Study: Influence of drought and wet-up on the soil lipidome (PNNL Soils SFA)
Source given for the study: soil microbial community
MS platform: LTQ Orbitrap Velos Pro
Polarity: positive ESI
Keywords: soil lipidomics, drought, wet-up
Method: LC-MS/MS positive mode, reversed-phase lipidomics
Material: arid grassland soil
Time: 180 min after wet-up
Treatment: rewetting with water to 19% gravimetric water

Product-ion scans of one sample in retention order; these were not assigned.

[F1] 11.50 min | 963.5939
283.162,9
311.147,13
424.283,16
451.425,10
469.426,6
495.333,6
513.330,95
614.467,27
632.457,16
653.533,3
723.463,3
760.994,3
761.611,31
779.508,27
800.706,3
816.651,4
834.691,3
874.642,27
892.622,100
918.674,3
935.685,47
945.075,3
945.692,38

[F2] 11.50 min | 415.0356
95.085,3
121.065,2
121.101,2
123.117,2
135.116,3
149.132,2
216.065,7
275.127,28
289.142,2
290.142,3
291.159,10
326.965,100
344.976,60
355.252,6
359.186,3
396.334,8
397.233,3
397.344,3
399.005,6
415.036,47

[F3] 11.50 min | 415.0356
109.088,2
121.037,2
177.145,2
205.151,2
215.217,3
235.148,2
271.256,3
274.173,6
275.112,63
289.180,3
290.248,9
291.136,25
313.225,2
326.952,58
327.906,4
331.227,7
341.180,3
343.183,3
345.070,9
346.202,4
347.194,36
354.408,3
355.276,8
357.273,4
358.359,8
359.180,87
369.356,2
371.324,3
378.455,3
379.346,15
383.304,3
387.284,3
396.339,78
397.290,100
398.214,7
399.082,6

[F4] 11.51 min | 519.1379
97.101,3
147.065,25
149.045,39
163.060,5
165.918,2
168.800,2
181.963,2
207.016,3
221.084,13
223.062,5
281.050,100
299.061,38
326.965,25
341.017,13
344.976,17
359.026,3
415.037,18
419.233,5
463.259,5
504.308,3

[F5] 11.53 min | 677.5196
199.215,2
227.185,4
231.136,17
245.163,6
344.307,14
358.267,5
433.396,4
447.398,13
465.318,3
546.472,15
550.405,3
560.571,12
564.496,95
577.249,3
578.454,100
579.070,2
649.600,7
658.747,3
659.571,15

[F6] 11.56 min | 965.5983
283.125,7
284.139,5
311.138,10
312.145,9
424.321,11
425.254,12
426.294,4
451.397,6
452.443,8
470.416,5
496.416,5
513.342,41
514.343,69
515.356,39
614.465,7
615.514,18
616.585,17
632.543,5
633.517,11
634.464,10
761.761,5
762.591,16
763.590,29
780.560,14
781.547,27
875.688,11
876.652,32
892.986,6
893.850,41
894.654,100
895.263,4
920.683,4
936.737,9
937.701,55
946.678,10
947.690,56

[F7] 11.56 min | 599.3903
219.012,13
275.117,51
291.100,12
297.067,19
313.130,6
315.114,78
329.141,7
331.107,42
333.169,7
353.223,8
359.139,29
371.216,38
373.204,8
385.185,6
387.189,84
391.159,43
399.201,42
431.341,8
437.289,6
455.282,54
457.304,11
463.234,27
475.190,32
483.371,7
513.362,12
514.339,9
515.398,7
522.269,9
523.459,15
530.512,10
531.351,100
543.259,6
563.460,13
580.594,25
581.456,89
582.351,9

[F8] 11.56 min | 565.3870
429.318,2
441.317,2
497.398,17
533.298,100
533.929,5
546.460,3
547.416,13

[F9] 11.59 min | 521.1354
227.155,2
229.193,2
280.996,21
282.006,13
282.985,32
299.072,4
300.127,3
300.982,6
317.260,4
329.284,4
367.436,3
369.200,2
385.304,5
395.448,2
397.344,6
403.317,2
417.042,7
421.431,3
435.240,3
441.440,3
449.364,3
451.380,3
453.251,100
464.376,5
465.365,9
475.417,2
477.404,3
479.420,2
485.364,9
489.493,3
493.470,4
502.408,20
503.399,84
504.416,18
505.080,85
505.734,2

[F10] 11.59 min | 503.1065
95.085,3
109.101,2
147.065,51
149.045,66
167.055,4
177.054,21
179.034,9
221.084,25
239.094,4
281.051,100
299.062,38
326.965,38
341.017,26
344.976,26
359.028,9
391.117,5
415.036,44
466.754,3

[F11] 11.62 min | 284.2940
95.111,2
100.134,2
102.115,12
109.106,4
114.049,4
122.940,3
129.114,3
130.089,6
135.155,3
139.180,3
143.133,4
149.169,6
150.170,5
152.194,2
156.073,2
163.097,4
181.213,3
185.237,3
188.214,3
199.172,7
200.159,9
212.123,4
213.246,3
227.202,10
228.273,8
238.125,3
241.204,3
242.105,6
247.176,5
248.225,71
249.308,15
256.147,3
265.227,12
266.237,100
267.249,39
284.296,87

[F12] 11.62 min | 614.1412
297.183,2
405.391,5
451.333,5
489.366,2
505.050,7
545.513,3
546.495,3
557.513,2
563.161,3
568.430,4
577.637,5
579.073,100
579.814,3
582.416,3
585.479,2
586.598,5
595.559,35
596.519,73
597.174,46
598.369,2

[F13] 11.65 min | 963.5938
283.145,9
311.079,14
424.212,16
451.330,12
469.432,5
495.305,6
513.265,89
514.063,2
540.501,2
614.400,25
632.476,16
723.408,2
760.913,3
761.525,29
779.440,25
800.646,3
816.589,4
834.535,2
874.532,27
892.547,100
918.629,2
935.628,44
945.618,38

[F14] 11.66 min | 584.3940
135.083,6
243.129,8
277.117,4
343.245,7
347.282,4
349.317,5
361.255,4
365.260,5
367.248,6
375.347,4
379.225,12
380.329,5
393.256,24
411.260,57
415.310,4
417.375,9
431.209,4
433.390,6
435.283,10
443.384,7
460.371,4
461.330,40
479.304,32
481.421,10
482.383,5
497.505,6
499.191,100
500.171,5
515.393,13
516.367,19
547.551,5
548.556,10
549.424,17
565.525,38
566.512,81
567.374,85

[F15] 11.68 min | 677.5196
231.150,16
344.281,12
447.362,12
465.359,2
546.431,13
560.478,7
564.445,100
578.450,51
649.487,5
659.586,6

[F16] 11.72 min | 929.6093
249.129,5
277.126,8
390.265,10
451.412,8
461.317,4
469.500,4
479.352,70
614.480,18
632.470,14
653.605,3
727.572,25
745.557,27
816.692,6
840.632,25
858.641,100
901.703,37
911.698,31

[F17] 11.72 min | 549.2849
285.255,2
341.237,3
345.137,4
356.262,2
413.321,5
423.468,2
424.329,4
425.315,9
461.352,5
463.386,3
464.312,3
465.354,3
479.272,10
480.407,31
481.319,100
492.428,2
493.314,3
503.379,2
505.344,4
530.402,8
531.452,24

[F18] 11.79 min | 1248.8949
1248.059,100
1248.889,53

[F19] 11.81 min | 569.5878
284.233,52
285.248,100
286.224,50
347.321,3
349.239,3
357.193,2
365.271,7
375.217,2
377.110,2
413.317,3
427.319,4
431.251,3
433.238,5
443.333,4
445.225,9
465.290,2
477.419,2
481.352,5
483.302,14
495.404,2
499.346,5
500.433,5
501.321,57
502.270,2
511.404,2
513.389,9
520.050,2
523.409,2
533.385,10
537.486,5
541.458,4
551.396,85
552.488,7

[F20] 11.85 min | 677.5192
213.075,3
231.094,15
344.231,13
447.377,12
546.425,20
560.522,3
564.420,100
578.422,21
649.597,3
658.730,4
659.532,16

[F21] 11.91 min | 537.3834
135.116,4
221.080,7
222.083,9
223.083,2
276.130,5
277.144,15
278.146,27
279.149,13
285.148,3
286.151,7
287.154,3
326.181,3
332.193,3
333.195,2
341.210,6
342.214,15
343.192,30
344.193,100
345.196,91
346.208,5
347.211,4
394.245,4
395.248,9
399.244,5
400.255,6
401.258,9
411.247,3
412.255,24
413.259,45
451.313,3
467.345,6
468.318,6
469.321,22
481.320,3
519.374,9
537.384,38

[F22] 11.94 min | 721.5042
427.222,3
443.369,3
507.271,3
513.367,2
581.371,6
597.407,4
619.362,11
637.412,4
651.556,3
652.515,3
653.364,25
661.548,3
663.628,4
665.322,9
675.614,4
677.628,2
685.587,13
693.615,2
702.596,15
703.554,100
704.554,4

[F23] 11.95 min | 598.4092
135.032,4
191.103,3
243.123,3
393.215,19
411.259,32
415.360,2
417.296,5
435.381,6
443.398,6
445.204,3
447.358,5
461.329,24
479.340,16
495.339,5
512.660,11
513.355,100
530.365,3
537.436,4
562.523,3
563.420,7
566.418,3
579.663,12
580.692,55
581.409,61

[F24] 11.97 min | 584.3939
135.014,3
191.161,4
243.109,3
327.237,3
343.117,4
345.285,2
347.308,3
361.320,3
367.275,3
375.392,3
379.176,9
380.266,5
393.187,29
411.262,31
415.357,3
417.303,12
433.305,4
435.320,13
442.363,2
443.394,12
461.322,42
479.311,21
481.374,5
482.296,3
497.659,5
499.171,73
500.053,5
515.382,4
516.340,10
523.345,11
547.486,3
548.625,6
549.381,10
565.453,23
566.477,56
567.373,100

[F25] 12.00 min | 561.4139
144.983,12
176.997,100
367.302,2
493.427,4
542.625,4
543.427,19
561.422,2

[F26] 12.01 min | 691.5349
227.092,2
245.158,11
358.295,7
447.383,8
465.365,3
550.558,3
560.470,15
577.870,11
578.506,100
579.160,3
663.605,3
672.783,2
673.603,8

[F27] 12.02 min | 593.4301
109.101,7
127.164,5
136.868,6
141.878,5
171.093,6
181.005,6
221.078,10
249.215,5
275.129,7
277.143,17
285.149,11
336.237,7
341.209,20
343.189,100
377.324,6
400.138,6
411.252,14
442.885,5
467.315,5
575.420,9

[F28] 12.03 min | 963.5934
283.114,9
311.107,18
424.240,19
451.406,11
469.393,7
495.312,8
513.288,100
515.403,2
540.544,3
614.428,28
632.401,18
653.513,3
703.532,2
723.521,2
761.500,31
778.940,4
779.566,24
800.637,3
816.679,4
834.547,3
846.458,2
850.624,3
874.590,29
892.608,77
918.633,3
935.635,58
944.839,3
945.667,26

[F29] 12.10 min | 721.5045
425.359,3
427.306,3
429.398,2
513.301,4
569.242,4
581.365,11
585.313,3
597.376,6
619.341,17
635.496,3
637.235,8
651.485,3
653.247,30
661.589,3
663.544,3
665.311,11
667.592,2
675.658,4
685.576,14
689.546,3
693.653,3
702.759,23
703.537,100
704.511,7

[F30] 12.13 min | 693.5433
245.136,3
246.157,2
359.248,2
447.365,3
448.422,6
449.417,5
552.480,2
560.517,3
561.501,14
562.479,12
578.705,7
579.599,33
580.493,64
657.745,1
665.609,3
674.571,8
675.548,24
693.549,100

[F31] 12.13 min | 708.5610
346.204,6
352.229,2
409.396,2
410.396,2
546.623,2
551.521,2
568.308,2
582.453,2
606.470,3
607.430,8
620.363,3
624.459,3
639.439,3
640.351,12
648.524,2
650.511,8
651.587,3
652.392,5
654.582,2
655.663,3
663.401,51
664.503,4
672.625,13
673.627,4
676.518,3
680.481,3
689.751,14
690.587,100
691.564,24

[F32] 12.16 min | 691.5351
227.092,3
245.121,16
358.210,9
447.344,10
465.365,2
550.349,3
560.421,15
577.781,11
578.436,100
663.586,4
673.503,6

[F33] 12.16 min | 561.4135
144.978,12
177.010,100
195.026,2
367.393,3
493.362,9
499.349,6
517.394,6
525.563,2
543.353,40
544.305,2

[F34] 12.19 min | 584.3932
135.067,6
277.201,2
295.161,3
332.329,4
343.187,14
347.204,2
349.351,4
361.343,2
367.347,5
375.257,2
379.287,2
393.208,28
399.332,2
411.285,44
415.372,3
417.355,10
431.292,8
433.402,6
435.413,8
443.308,11
455.481,2
461.357,42
479.328,31
481.346,11
499.250,84
505.451,2
515.470,3
516.391,9
523.451,7
548.530,4
549.396,15
565.558,15
566.642,47
567.430,100

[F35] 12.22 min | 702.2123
97.885,4
107.085,5
121.101,4
123.116,5
123.847,4
143.099,4
145.102,4
149.131,4
164.093,63
166.072,11
179.081,4
269.967,4
281.056,5
345.051,4
355.069,8
355.301,6
372.333,4
384.326,100
385.330,9
397.148,4
401.352,42
423.062,4
478.952,5
490.250,4
639.165,4
654.648,4

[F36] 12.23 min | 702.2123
223.059,5
281.008,3
297.035,4
355.074,9
371.060,16
429.102,22
445.101,29
519.108,3
633.286,3
634.529,2
665.640,48
666.648,27
667.302,18
673.588,3
683.638,100
684.629,57
685.667,2

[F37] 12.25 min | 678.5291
371.378,9
372.323,6
424.368,6
425.405,3
561.531,7
564.457,5
565.503,13
578.475,13
579.481,45
610.438,4
620.498,4
634.720,5
642.688,8
643.655,3
646.613,8
650.509,5
659.862,19
660.613,100
661.498,25

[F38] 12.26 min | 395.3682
133.037,3
145.117,5
147.037,4
159.050,6
161.130,3
173.150,5
185.111,3
187.143,4
199.185,5
201.110,3
213.114,5
227.101,8
241.148,12
247.189,4
251.166,4
255.161,14
269.121,14
271.203,5
283.259,9
285.225,3
293.180,7
297.207,9
299.313,3
301.324,3
307.246,3
311.197,32
325.224,10
335.334,4
337.233,4
339.275,7
359.346,10
360.447,3
367.279,4
376.743,3
377.361,100
378.392,7

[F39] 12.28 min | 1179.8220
547.486,5
629.463,4
642.782,4
643.524,7
657.578,3
665.376,5
676.830,4
735.883,3
760.652,6
761.510,4
767.386,4
777.884,3
778.845,7
794.806,4
819.485,4
829.628,3
840.963,6
856.254,3
922.532,3
1017.829,4
1055.848,4
1104.086,6
1111.593,7
1112.595,5
1119.891,6
1121.909,16
1125.942,4
1130.191,6
1134.848,4
1135.999,8
1143.738,14
1147.911,13
1151.016,4
1161.884,100
1162.947,7
1170.280,4

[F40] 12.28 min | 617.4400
144.992,13
177.009,100
251.038,5
543.451,4
549.322,5
561.466,2
581.526,2
598.711,4
599.531,23
